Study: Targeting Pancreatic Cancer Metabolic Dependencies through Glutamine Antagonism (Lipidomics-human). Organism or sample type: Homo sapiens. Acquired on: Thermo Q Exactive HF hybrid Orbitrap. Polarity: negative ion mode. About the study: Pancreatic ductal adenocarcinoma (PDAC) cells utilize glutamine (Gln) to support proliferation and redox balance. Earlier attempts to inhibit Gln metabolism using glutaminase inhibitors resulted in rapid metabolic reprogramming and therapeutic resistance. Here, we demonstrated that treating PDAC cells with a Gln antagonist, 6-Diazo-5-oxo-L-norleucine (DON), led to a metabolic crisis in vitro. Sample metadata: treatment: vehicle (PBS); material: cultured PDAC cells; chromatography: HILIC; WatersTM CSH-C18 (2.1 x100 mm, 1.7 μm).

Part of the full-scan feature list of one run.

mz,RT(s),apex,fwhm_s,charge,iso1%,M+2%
90.0083,174,1.0e5,23,-,-,-
163.0376,174,6.0e4,13,-,-,-
227.1213,174,5.7e4,12,-,-,-
175.0614,174,4.9e4,31,-,-,-
162.0661,174,3.6e4,17,-,-,-
173.0460,174,2.4e4,4,-,-,-
89.0131,174,2.4e4,8,-,-,-
160.0503,174,2.3e4,16,-,-,-
190.0729,176,4.1e4,22,-,-,-
494.2502,176,3.6e4,23,-,-,-
191.0929,176,2.1e4,27,-,-,-
91.0368,176,2.0e4,10,-,-,-
452.2765,177,8.6e4,23,1,23,-
148.0834,177,3.3e4,7,-,-,-
131.0486,177,2.4e4,18,-,-,-
185.1110,177,2.1e4,7,-,-,-
556.3231,179,5.3e4,21,-,-,-
211.0755,179,4.5e4,13,-,-,-
149.0556,179,3.7e4,7,-,-,-
554.3069,179,3.1e4,19,1,38,-
169.0974,179,3.1e4,12,-,-,-
195.0147,180,3.5e4,10,-,-,-
542.3442,180,2.8e4,23,-,-,-
121.5264,180,2.3e4,10,-,-,-
407.2189,180,1.9e4,21,-,-,-
211.1441,181,9.2e4,10,-,-,-
198.0698,181,7.2e4,10,-,-,-
163.1127,181,5.3e4,12,-,-,-
227.1065,181,2.5e4,18,-,-,-
528.2918,181,1.9e4,21,-,-,-
89.0414,183,4.4e4,10,-,-,-
189.0775,183,4.1e4,10,-,-,-
162.0662,183,3.8e4,23,-,-,-
107.0241,183,3.0e4,27,-,-,-
162.0775,183,2.5e4,21,-,-,-
187.0621,183,2.2e4,12,-,-,-
450.2609,184,7.2e4,19,1,25,-
211.0758,184,3.4e4,10,-,-,-
119.0600,184,2.0e4,23,-,-,-
225.0891,184,1.9e4,13,-,-,-
121.4610,185,5.6e4,5,-,-,-
77.7602,185,4.7e4,5,-,-,-
121.4831,185,4.2e4,8,-,-,-
78.9578,185,4.1e4,7,-,-,-
438.2972,185,3.9e4,20,-,-,-
485.9264,185,3.5e4,10,-,-,-
77.7714,185,3.3e4,17,-,-,-
125.8985,185,3.1e4,36,-,-,-
185.1169,185,2.6e4,10,-,-,-
187.0060,185,2.5e4,9,-,-,-
116.0240,185,2.2e4,23,-,-,-
156.0560,185,1.9e4,23,-,-,-
196.0624,185,1.9e4,21,-,-,-
108.0188,186,6.1e4,13,-,-,-
172.0622,186,4.6e4,27,-,-,-
162.0666,186,3.5e4,12,-,-,-
84.0190,186,1.9e4,17,-,-,-
159.0664,188,8.8e4,17,-,-,-
107.0548,188,6.7e4,14,-,-,-
82.0285,188,6.5e4,22,-,-,-
68.0129,188,5.3e4,10,-,-,-
138.0663,188,4.0e4,16,-,-,-
108.0553,188,3.6e4,14,-,-,-
97.0391,188,3.3e4,12,-,-,-
173.0826,188,3.1e4,19,-,-,-
158.0464,188,2.6e4,10,-,-,-
111.0549,188,2.4e4,14,-,-,-
160.0614,188,2.0e4,22,-,-,-
129.0905,189,6.6e4,10,-,-,-
91.0362,189,3.0e4,40,-,-,-
165.9794,189,2.3e4,12,-,-,-
94.0364,190,1.0e5,13,-,-,-
157.0510,190,5.8e4,13,-,-,-
94.9958,190,4.0e4,37,-,-,-
108.0385,190,2.9e4,7,-,-,-
160.0509,190,2.4e4,12,-,-,-
174.0780,190,2.4e4,16,-,-,-
279.0320,191,7.1e4,18,-,-,-
77.7606,191,4.6e4,6,-,-,-
246.1123,191,3.2e4,8,-,-,-
191.1069,191,1.9e4,23,-,-,-
106.0203,193,7.2e4,17,-,-,-
93.0174,193,6.4e4,8,-,-,-
186.0778,193,4.9e4,9,-,-,-
164.9394,193,4.8e4,8,-,-,-
107.0153,193,3.3e4,8,-,-,-
77.7726,193,3.3e4,7,-,-,-
182.0919,193,3.3e4,8,-,-,-
121.0284,193,3.0e4,21,-,-,-
172.9561,193,2.6e4,12,-,-,-
301.1196,194,3.1e4,7,-,-,-
228.1595,194,2.9e4,9,-,-,-
77.7609,195,5.4e4,15,-,-,-
182.0444,195,4.2e4,5,-,-,-
171.1018,195,4.1e4,14,-,-,-
274.1073,195,3.4e4,9,-,-,-
281.1017,195,2.5e4,11,-,-,-
185.0271,195,2.3e4,11,-,-,-
121.5061,197,1.2e5,11,-,-,-
115.0748,197,1.2e5,6,-,-,-
77.7609,197,8.9e4,14,-,-,-
105.0446,197,4.8e4,11,-,-,-
300.1800,197,4.3e4,11,-,-,-
280.1213,197,3.4e4,11,-,-,-
486.1080,197,2.9e4,15,-,-,-
157.0858,197,2.9e4,13,-,-,-
121.4176,197,2.5e4,22,-,-,-
77.7405,197,2.4e4,20,-,-,-
77.7551,197,2.4e4,20,-,-,-
263.1489,197,2.2e4,7,-,-,-
744.5524,197,2.1e4,15,-,-,-
155.0700,197,2.0e4,14,-,-,-
77.7384,198,8.4e4,6,-,-,-
77.7608,198,8.1e4,6,-,-,-
112.7001,198,6.5e4,9,-,-,-
77.7723,198,6.3e4,7,-,-,-
113.2694,198,5.9e4,11,-,-,-
121.4388,198,5.7e4,10,-,-,-
485.9409,198,3.8e4,10,-,-,-
201.0824,198,3.3e4,7,-,-,-
77.7155,198,3.0e4,6,-,-,-
119.9417,198,2.8e4,14,-,-,-
485.7593,198,2.7e4,22,-,-,-
77.7665,198,2.5e4,7,-,-,-
121.4664,198,2.5e4,15,-,-,-
219.9827,198,2.3e4,11,-,-,-
111.0073,198,2.3e4,19,-,-,-
77.7836,198,2.0e4,18,-,-,-
154.0858,198,2.0e4,36,-,-,-
121.4630,200,1.1e5,6,-,-,-
121.5068,200,9.0e4,10,-,-,-
77.7621,200,8.5e4,6,-,-,-
77.7731,200,6.5e4,8,-,-,-
121.5291,200,5.8e4,9,-,-,-
135.0442,200,4.8e4,11,-,-,-
93.0175,200,3.3e4,16,-,-,-
134.8638,200,2.8e4,15,-,-,-
121.5106,200,2.7e4,18,-,-,-
486.1132,200,2.4e4,18,-,-,-
220.1425,200,2.0e4,14,-,-,-
121.4609,201,6.5e4,26,-,-,-
77.7614,201,6.2e4,7,-,-,-
121.0507,201,6.2e4,5,-,-,-
77.7274,201,5.6e4,7,-,-,-
77.7377,201,4.4e4,14,-,-,-
199.0059,201,2.8e4,12,-,-,-
137.9523,201,2.0e4,7,-,-,-
248.9721,201,2.0e4,18,-,-,-
121.4839,203,7.3e4,15,-,-,-
77.7386,203,6.9e4,7,-,-,-
77.7727,203,6.4e4,5,-,-,-
121.4396,203,5.6e4,19,-,-,-
121.5280,203,5.4e4,22,-,-,-
125.8986,203,5.1e4,14,-,-,-
114.9362,203,4.5e4,7,-,-,-
154.9459,203,3.9e4,23,-,-,-
168.0490,203,2.2e4,10,-,-,-
121.5177,203,2.2e4,23,-,-,-
121.4953,203,2.1e4,18,-,-,-
121.5047,204,6.4e4,29,-,-,-
116.9331,204,6.2e4,15,-,-,-
163.0754,204,6.0e4,16,-,-,-
77.7262,204,6.0e4,5,-,-,-
485.9314,204,5.7e4,22,-,-,-
121.5273,204,5.1e4,20,-,-,-
77.7156,204,3.4e4,18,-,-,-
112.7228,204,2.8e4,7,-,-,-
77.7666,204,2.6e4,9,-,-,-
283.1172,204,2.6e4,17,-,-,-
229.9352,204,2.6e4,15,-,-,-
121.5164,204,2.2e4,19,-,-,-
180.9569,204,2.0e4,19,-,-,-
77.7383,205,8.4e4,18,-,-,-
77.7719,205,5.9e4,14,-,-,-
137.0227,205,2.8e4,12,-,-,-
101.0592,205,2.8e4,7,-,-,-
77.7634,205,2.5e4,20,-,-,-
196.0092,205,2.3e4,12,-,-,-
213.0544,207,8.4e4,16,1,16,-
169.0968,207,5.0e4,29,-,-,-
132.8668,207,2.8e4,37,-,-,-
77.7618,207,2.5e4,5,-,-,-
171.0109,207,2.2e4,7,-,-,-
77.7394,207,2.1e4,7,-,-,-
135.0435,208,8.4e4,24,-,-,-
77.7372,208,5.6e4,7,-,-,-
485.9264,208,4.0e4,14,-,-,-
175.0615,208,3.4e4,14,-,-,-
162.9590,208,3.4e4,16,-,-,-
140.9641,208,1.9e4,14,-,-,-
169.0973,209,6.2e4,51,-,-,-
121.4829,209,5.7e4,9,-,-,-
119.9420,209,3.4e4,12,-,-,-
77.7658,209,2.5e4,7,-,-,-
145.0503,211,9.6e4,10,-,-,-
171.0658,211,4.9e4,8,-,-,-
136.0149,211,4.1e4,13,-,-,-
189.0769,211,2.8e4,10,-,-,-
156.9420,212,6.7e4,33,-,-,-
77.7383,212,4.8e4,5,-,-,-
165.0540,212,3.9e4,24,-,-,-
131.0700,212,3.8e4,18,-,-,-
180.0325,213,6.9e4,12,-,-,-
94.9625,213,4.1e4,32,-,-,-
91.0049,213,3.1e4,25,-,-,-
94.9914,213,2.3e4,37,-,-,-
234.0761,213,2.2e4,23,-,-,-
167.0563,213,1.9e4,51,-,-,-
77.7612,214,4.0e4,6,-,-,-
157.1222,216,7.4e4,36,-,-,-
116.9333,216,5.4e4,18,-,-,-
220.0638,216,3.7e4,23,-,-,-
150.0329,217,7.4e4,13,-,-,-
200.0793,217,2.8e4,8,-,-,-
149.9669,218,9.0e4,6,-,-,-
163.0613,218,6.0e4,9,-,-,-
106.0589,218,5.2e4,17,-,-,-
186.0778,218,4.8e4,6,-,-,-
121.5057,218,4.7e4,14,-,-,-
121.4623,218,4.6e4,21,-,-,-
110.0348,218,4.1e4,13,-,-,-
107.0148,218,3.3e4,32,-,-,-
121.5279,218,2.3e4,9,-,-,-
179.0107,218,2.0e4,8,-,-,-
180.0328,220,4.6e4,8,-,-,-
194.9045,220,2.5e4,33,1,23,-
168.0488,220,1.9e4,23,-,-,-
162.9590,222,3.7e4,20,-,-,-
125.8986,224,4.4e4,18,-,-,-
166.9778,224,3.9e4,12,-,-,-
91.0052,224,3.7e4,35,-,-,-
107.9330,224,3.5e4,31,-,-,-
93.0174,224,3.3e4,16,-,-,-
371.0579,224,2.9e4,16,1,31,-
108.0381,224,2.7e4,32,-,-,-
163.0754,224,2.7e4,20,-,-,-
121.5062,224,2.6e4,5,-,-,-
178.0537,224,2.4e4,12,-,-,-
168.0495,224,1.9e4,37,-,-,-
114.9350,225,8.8e4,21,-,-,-
135.9694,225,3.4e4,41,-,-,-
77.7613,225,2.6e4,7,-,-,-
166.9767,225,2.5e4,13,-,-,-
170.9960,226,4.1e4,54,-,-,-
121.5074,226,3.6e4,11,-,-,-
77.7390,226,2.6e4,8,-,-,-
121.4856,226,2.4e4,9,-,-,-
175.0615,226,2.3e4,12,-,-,-
188.9377,226,2.2e4,25,-,-,-
121.5301,226,1.9e4,9,-,-,-
106.0205,227,7.0e4,8,-,-,-
114.9356,227,4.8e4,4,-,-,-
159.0667,227,4.0e4,7,-,-,-
136.0500,227,3.8e4,38,-,-,-
91.0365,227,3.5e4,28,-,-,-
147.0667,227,3.5e4,11,-,-,-
107.0154,227,3.4e4,8,-,-,-
77.7622,227,3.2e4,5,-,-,-
177.0775,227,2.8e4,12,-,-,-
149.0461,227,2.5e4,49,-,-,-
77.7282,227,2.1e4,9,-,-,-
199.1696,227,1.9e4,35,-,-,-
107.9325,229,4.0e4,34,-,-,-
716.5212,229,1.9e4,23,-,-,-
121.4638,230,3.8e4,8,-,-,-
77.7395,230,3.1e4,12,-,-,-
93.0175,230,2.9e4,37,-,-,-
77.7626,230,2.9e4,7,-,-,-
148.0510,231,3.5e4,9,-,-,-
144.0558,231,2.5e4,29,-,-,-
157.1223,233,6.3e4,41,-,-,-
169.0976,233,3.6e4,8,-,-,-
172.0621,233,3.1e4,16,-,-,-
177.0767,233,2.6e4,44,-,-,-
225.0880,233,2.1e4,13,-,-,-
77.7405,233,2.0e4,5,-,-,-
186.0777,234,9.5e4,5,-,-,-
171.0666,234,8.8e4,15,-,-,-
136.0503,234,7.8e4,34,-,-,-
148.0503,234,7.7e4,29,-,-,-
90.0084,234,6.8e4,7,-,-,-
122.0344,234,6.4e4,8,-,-,-
175.0618,234,3.9e4,7,-,-,-
82.0286,234,3.3e4,47,-,-,-
189.0768,234,3.1e4,37,-,-,-
216.0878,234,2.9e4,15,-,-,-
162.0660,234,2.8e4,33,-,-,-
121.4658,234,2.4e4,9,-,-,-
187.0608,234,2.1e4,17,-,-,-
89.0131,234,2.1e4,5,-,-,-
107.9330,235,3.6e4,19,-,-,-
121.4634,235,2.4e4,8,-,-,-
204.1227,235,1.9e4,8,-,-,-
115.0387,237,6.8e4,23,-,-,-
152.0373,237,6.2e4,16,-,-,-
121.5084,237,3.5e4,26,-,-,-
114.9350,238,9.3e4,17,-,-,-
106.0593,239,8.0e4,10,-,-,-
81.0446,239,7.6e4,93,-,-,-
107.0549,239,3.9e4,28,-,-,-
94.9961,239,3.6e4,28,-,-,-
106.0208,239,2.8e4,7,-,-,-
149.0451,239,2.0e4,47,-,-,-
77.7400,239,1.9e4,8,-,-,-
121.4645,241,2.6e4,19,-,-,-
77.7628,242,2.6e4,14,-,-,-
190.0723,242,2.6e4,36,-,-,-
134.0461,242,2.5e4,27,-,-,-
146.0715,242,2.2e4,19,-,-,-
77.7740,242,1.9e4,19,-,-,-
188.0921,244,7.7e4,41,1,8,-
162.9589,244,3.3e4,34,-,-,-
144.0551,244,2.7e4,33,-,-,-
121.4866,244,2.1e4,25,-,-,-
132.0474,244,2.1e4,12,-,-,-
105.0444,246,8.9e4,19,-,-,-
157.0509,246,6.7e4,27,-,-,-
123.0550,246,4.9e4,44,-,-,-
107.0148,246,4.0e4,22,-,-,-
94.9625,246,3.7e4,15,-,-,-
198.0772,246,2.8e4,41,-,-,-
173.0826,246,2.6e4,22,-,-,-
91.0050,246,2.5e4,23,-,-,-
108.0187,246,2.1e4,31,-,-,-
120.0554,248,1.1e5,22,-,-,-
130.0396,248,7.9e4,19,1,5,-
171.0667,248,7.8e4,14,-,-,-
146.0708,248,2.2e4,22,-,-,-
167.0565,248,1.9e4,55,-,-,-
110.0346,249,1.1e5,22,-,-,-
159.0664,249,5.7e4,21,-,-,-
122.0346,249,5.5e4,21,-,-,-
150.0658,249,5.3e4,21,-,-,-
169.0973,249,4.2e4,7,-,-,-
124.0502,249,3.9e4,29,-,-,-
134.0345,249,3.8e4,22,-,-,-
108.0190,249,3.0e4,26,-,-,-
121.5088,249,3.0e4,11,-,-,-
162.0664,249,2.9e4,19,-,-,-
173.0820,249,2.1e4,50,-,-,-
68.0129,249,2.0e4,17,-,-,-
202.0723,249,1.9e4,22,-,-,-
114.9354,251,6.6e4,7,-,-,-
147.0662,251,4.7e4,21,-,-,-
213.0883,251,3.4e4,119,-,-,-
175.0615,251,3.3e4,19,-,-,-
121.4650,251,3.3e4,6,-,-,-
188.9383,251,3.0e4,41,-,-,-
121.5099,251,2.8e4,13,-,-,-
77.7631,251,2.7e4,8,-,-,-
189.0775,251,2.6e4,30,-,-,-
190.0727,251,2.5e4,25,-,-,-
77.7400,251,2.2e4,11,-,-,-
216.0886,251,1.9e4,19,-,-,-
170.9960,252,3.0e4,10,-,-,-
134.0456,252,2.6e4,26,-,-,-
77.7745,252,1.9e4,18,-,-,-
150.0665,253,2.9e4,7,-,-,-
106.0596,255,7.5e4,8,-,-,-
94.9962,255,3.4e4,8,-,-,-
91.0365,255,2.1e4,25,-,-,-
68.0130,256,2.7e4,9,-,-,-
162.9015,256,2.2e4,12,-,-,-
169.0972,258,4.7e4,41,-,-,-
164.8990,258,2.5e4,13,-,-,-
121.5068,258,1.9e4,11,-,-,-
162.9022,259,3.9e4,9,-,-,-
159.0667,260,4.3e4,11,-,-,-
154.9465,260,4.2e4,21,-,-,-
170.9957,260,3.0e4,31,-,-,-
114.9350,262,6.2e4,11,-,-,-
121.4631,263,2.1e4,7,-,-,-
199.0757,266,5.5e4,26,-,-,-
106.0205,267,5.4e4,16,-,-,-
108.0385,267,2.7e4,20,-,-,-
157.0510,268,7.1e4,23,-,-,-
159.0662,268,4.5e4,16,-,-,-
107.0149,268,3.7e4,20,-,-,-
162.9592,268,3.6e4,26,-,-,-
177.0772,268,3.0e4,27,-,-,-
95.0235,268,3.0e4,72,-,-,-
175.0615,268,2.5e4,19,-,-,-
189.0775,270,2.4e4,47,-,-,-
125.0342,270,2.0e4,24,-,-,-
106.0599,271,5.6e4,11,-,-,-
194.9049,271,4.5e4,79,-,-,-
121.0394,271,4.1e4,18,-,-,-
121.4630,271,3.0e4,9,-,-,-
121.5079,271,2.9e4,8,-,-,-
107.0555,271,2.7e4,8,-,-,-
107.0156,271,2.4e4,27,-,-,-
198.9530,271,2.0e4,44,-,-,-
165.0772,272,4.7e4,23,-,-,-
82.0285,272,3.3e4,12,-,-,-
108.0192,272,3.1e4,27,-,-,-
177.0774,272,2.8e4,24,-,-,-
172.0623,272,2.6e4,22,-,-,-
162.0667,272,2.2e4,46,-,-,-
107.0241,272,2.0e4,34,-,-,-
157.1224,274,3.8e4,50,-,-,-
